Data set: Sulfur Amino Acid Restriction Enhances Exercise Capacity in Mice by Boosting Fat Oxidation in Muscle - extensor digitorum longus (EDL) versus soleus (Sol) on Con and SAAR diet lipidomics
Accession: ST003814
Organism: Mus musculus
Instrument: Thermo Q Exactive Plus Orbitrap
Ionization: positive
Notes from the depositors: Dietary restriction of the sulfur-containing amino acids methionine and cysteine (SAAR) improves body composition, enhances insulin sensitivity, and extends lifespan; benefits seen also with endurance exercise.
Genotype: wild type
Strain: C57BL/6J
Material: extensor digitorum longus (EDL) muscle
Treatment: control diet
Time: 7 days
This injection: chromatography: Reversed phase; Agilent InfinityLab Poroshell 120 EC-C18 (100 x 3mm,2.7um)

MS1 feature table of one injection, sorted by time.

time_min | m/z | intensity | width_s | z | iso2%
19.92 | 976.854 | 4.0e5 | 8 | - | -
19.92 | 817.759 | 3.7e5 | 8 | - | -
19.92 | 424.363 | 2.6e5 | 8 | - | -
19.95 | 853.724 | 1.3e6 | 11 | 1 | -
19.95 | 850.570 | 6.6e5 | 10 | - | -
19.95 | 535.581 | 3.1e5 | 24 | 1 | -
19.95 | 590.426 | 3.0e5 | 7 | - | -
19.95 | 865.554 | 2.8e5 | 8 | - | -
19.95 | 753.569 | 2.6e5 | 17 | - | -
19.97 | 810.754 | 2.5e6 | 11 | 1 | 23
19.97 | 666.600 | 5.4e5 | 11 | - | -
19.97 | 849.573 | 4.9e5 | 8 | - | -
19.97 | 790.836 | 4.7e5 | 36 | 1 | -
19.97 | 552.608 | 4.7e5 | 13 | 1 | -
19.99 | 912.800 | 2.4e6 | 13 | 1 | -
19.99 | 879.739 | 1.4e6 | 13 | 1 | -
19.99 | 873.962 | 1.4e6 | 13 | - | -
19.99 | 857.759 | 1.1e6 | 7 | 1 | 31
19.99 | 994.880 | 5.4e5 | 15 | - | -
20.02 | 946.843 | 2.1e6 | 10 | 1 | -
20.02 | 875.608 | 1.5e6 | 8 | 1 | -
20.02 | 975.876 | 8.5e5 | 8 | - | -
20.02 | 873.950 | 7.3e5 | 14 | - | -
20.02 | 988.854 | 5.3e5 | 10 | 1 | -
20.02 | 263.237 | 2.5e5 | 33 | - | -
20.04 | 939.813 | 1.6e6 | 14 | 1 | -
20.04 | 974.817 | 1.2e6 | 21 | - | -
20.04 | 875.620 | 9.7e5 | 10 | - | -
20.04 | 313.273 | 2.9e5 | 14 | - | -
20.06 | 604.538 | 8.1e5 | 17 | - | -
20.06 | 339.289 | 3.4e5 | 8 | - | -
20.06 | 860.914 | 2.7e5 | 11 | - | -
20.09 | 763.671 | 1.1e6 | 8 | 1 | -
20.09 | 702.649 | 5.6e5 | 15 | - | -
20.09 | 834.600 | 3.6e5 | 8 | - | -
20.09 | 734.569 | 3.0e5 | 10 | - | -
20.11 | 972.858 | 1.4e6 | 13 | 1 | -
20.11 | 965.829 | 1.2e6 | 11 | 1 | -
20.11 | 902.669 | 6.6e5 | 10 | - | -
20.11 | 549.597 | 5.4e5 | 20 | 1 | -
20.11 | 698.369 | 3.5e5 | 7 | - | -
20.11 | 734.775 | 3.5e5 | 14 | - | -
20.11 | 668.616 | 3.1e5 | 18 | - | -
20.13 | 899.940 | 1.0e6 | 10 | - | -
20.13 | 566.623 | 1.0e6 | 10 | 1 | -
20.13 | 975.819 | 9.6e5 | 21 | - | -
20.13 | 818.870 | 4.2e5 | 29 | - | -
20.13 | 804.853 | 4.2e5 | 53 | - | -
20.16 | 905.757 | 1.6e6 | 11 | 1 | 22
20.16 | 936.803 | 8.6e5 | 11 | - | -
20.16 | 790.872 | 4.7e5 | 13 | - | -
20.16 | 866.801 | 3.3e5 | 6 | - | -
20.16 | 995.883 | 3.2e5 | 24 | - | -
20.18 | 866.817 | 1.0e6 | 8 | 1 | -
20.18 | 883.774 | 9.4e5 | 14 | 1 | -
20.18 | 896.829 | 9.3e5 | 6 | - | -
20.18 | 996.897 | 6.7e5 | 7 | 1 | -
20.18 | 962.818 | 3.0e5 | 8 | - | -
20.18 | 806.760 | 2.7e5 | 10 | - | -
20.18 | 476.322 | 2.7e5 | 13 | - | -
20.18 | 735.778 | 2.7e5 | 11 | - | -
20.18 | 473.377 | 2.5e5 | 15 | - | -
20.20 | 580.639 | 5.6e5 | 13 | - | -
20.20 | 938.818 | 5.5e5 | 14 | - | -
20.20 | 829.726 | 4.5e5 | 10 | - | -
20.20 | 824.015 | 3.6e5 | 8 | 1 | -
20.23 | 832.775 | 4.4e5 | 11 | 1 | -
20.23 | 700.623 | 3.4e5 | 7 | - | -
20.23 | 359.204 | 3.1e5 | 14 | - | -
20.23 | 313.273 | 2.9e5 | 10 | - | -
20.25 | 892.833 | 2.3e6 | 11 | 1 | -
20.25 | 923.846 | 1.3e6 | 10 | - | -
20.25 | 849.995 | 1.2e6 | 7 | 1 | -
20.25 | 714.619 | 7.2e5 | 8 | 1 | -
20.25 | 950.870 | 7.1e5 | 13 | - | -
20.25 | 964.852 | 6.3e5 | 8 | 1 | -
20.27 | 855.740 | 1.5e6 | 10 | 1 | 17
20.27 | 922.844 | 1.3e6 | 11 | - | -
20.27 | 851.589 | 7.7e5 | 10 | 1 | -
20.27 | 833.759 | 6.5e5 | 10 | 1 | -
20.30 | 984.876 | 8.2e5 | 7 | - | -
20.30 | 549.488 | 3.4e5 | 11 | - | -
20.32 | 875.974 | 1.0e6 | 13 | - | -
20.32 | 778.590 | 9.0e5 | 13 | - | -
20.32 | 851.570 | 6.9e5 | 11 | - | -
20.32 | 976.887 | 6.9e5 | 14 | 1 | -
20.32 | 418.279 | 2.8e5 | 6 | - | -
20.34 | 948.859 | 1.7e6 | 14 | 1 | -
20.34 | 941.828 | 1.4e6 | 13 | 1 | -
20.34 | 877.638 | 1.2e6 | 11 | - | -
20.34 | 878.629 | 7.1e5 | 8 | - | -
20.34 | 990.869 | 5.0e5 | 6 | 1 | -
20.34 | 576.374 | 2.6e5 | 11 | - | -
20.37 | 881.755 | 1.8e6 | 10 | 1 | -
20.37 | 918.830 | 6.0e5 | 10 | - | -
20.37 | 850.001 | 3.1e5 | 4 | - | -
20.37 | 339.289 | 2.9e5 | 15 | - | -
20.39 | 742.670 | 1.8e6 | 11 | 1 | 22
20.39 | 859.775 | 5.6e5 | 11 | - | -
20.44 | 690.618 | 2.2e6 | 10 | 1 | -
20.44 | 976.832 | 1.3e6 | 25 | 1 | -
20.44 | 901.955 | 9.0e5 | 11 | - | -
20.44 | 880.776 | 8.0e5 | 10 | 1 | -
20.44 | 762.806 | 4.8e5 | 22 | 1 | -
20.44 | 886.794 | 3.5e5 | 8 | - | -
20.44 | 640.602 | 3.0e5 | 7 | - | -
20.46 | 974.874 | 1.2e6 | 14 | 1 | -
20.46 | 943.843 | 1.0e6 | 13 | 1 | -
20.46 | 967.843 | 9.5e5 | 13 | 1 | 28
20.46 | 904.695 | 5.4e5 | 14 | - | -
20.46 | 748.790 | 3.9e5 | 33 | - | -
20.46 | 806.759 | 3.7e5 | 13 | - | -
20.48 | 606.554 | 2.6e5 | 11 | - | -
20.51 | 601.519 | 6.9e5 | 11 | 1 | -
20.51 | 959.848 | 5.1e5 | 8 | - | -
20.51 | 629.550 | 3.0e5 | 11 | - | -
20.51 | 923.747 | 2.7e5 | 13 | 1 | -
20.53 | 907.771 | 2.0e6 | 15 | 1 | 19
20.53 | 906.791 | 1.2e6 | 11 | 1 | -
20.53 | 998.911 | 8.1e5 | 13 | 1 | -
20.53 | 808.775 | 7.6e5 | 11 | 1 | -
20.53 | 563.612 | 4.7e5 | 18 | 1 | -
20.55 | 882.791 | 1.8e6 | 13 | 1 | -
20.55 | 978.848 | 1.6e6 | 28 | - | -
20.55 | 938.817 | 5.8e5 | 13 | 1 | -
20.55 | 940.832 | 5.1e5 | 22 | - | -
20.57 | 956.862 | 1.8e6 | 15 | 1 | -
20.57 | 791.704 | 9.3e5 | 10 | 1 | 21
20.57 | 933.788 | 9.1e5 | 11 | 1 | 24
20.57 | 832.776 | 8.6e5 | 11 | 1 | -
20.57 | 580.639 | 7.7e5 | 13 | 1 | -
20.57 | 964.832 | 5.9e5 | 10 | 1 | -
20.57 | 367.336 | 3.4e5 | 11 | - | -
20.57 | 895.774 | 2.7e5 | 10 | - | -
20.60 | 932.807 | 3.1e5 | 10 | - | -
20.62 | 834.792 | 1.8e6 | 11 | 1 | 18
20.64 | 577.628 | 9.8e5 | 14 | 1 | -
20.64 | 858.791 | 8.9e5 | 10 | 1 | -
20.64 | 934.821 | 8.0e5 | 13 | 1 | -
20.67 | 594.655 | 1.8e6 | 11 | 1 | 9
20.67 | 908.862 | 1.7e6 | 10 | 1 | 22
20.67 | 857.757 | 9.5e5 | 8 | 1 | -
20.67 | 884.806 | 9.0e5 | 10 | 1 | -
20.67 | 551.504 | 7.0e5 | 10 | 1 | -
20.67 | 894.849 | 5.3e5 | 8 | 1 | -
20.67 | 924.859 | 3.2e5 | 10 | - | -
20.69 | 860.807 | 1.9e6 | 11 | 1 | 21
20.69 | 910.818 | 9.1e5 | 17 | 1 | -
20.69 | 692.634 | 3.5e5 | 11 | 1 | -
20.71 | 579.535 | 1.3e6 | 13 | 1 | -
20.74 | 883.772 | 1.5e6 | 11 | 1 | 27
20.74 | 577.519 | 9.8e5 | 13 | - | -
20.74 | 950.874 | 6.3e5 | 11 | 1 | -
20.76 | 942.848 | 1.2e6 | 14 | 1 | -
20.76 | 879.646 | 2.8e5 | 8 | 1 | -
20.78 | 979.852 | 1.1e6 | 28 | - | -
20.81 | 605.551 | 1.5e6 | 13 | 1 | -
20.83 | 976.890 | 4.9e5 | 13 | 1 | -
20.85 | 909.788 | 1.8e6 | 14 | 1 | -
20.85 | 808.775 | 8.5e5 | 10 | 1 | -
20.85 | 409.383 | 7.7e5 | 10 | 1 | -
20.85 | 960.859 | 4.0e5 | 10 | 1 | -
20.85 | 604.538 | 2.7e5 | 8 | - | -
20.85 | 903.966 | 2.7e5 | 11 | - | -
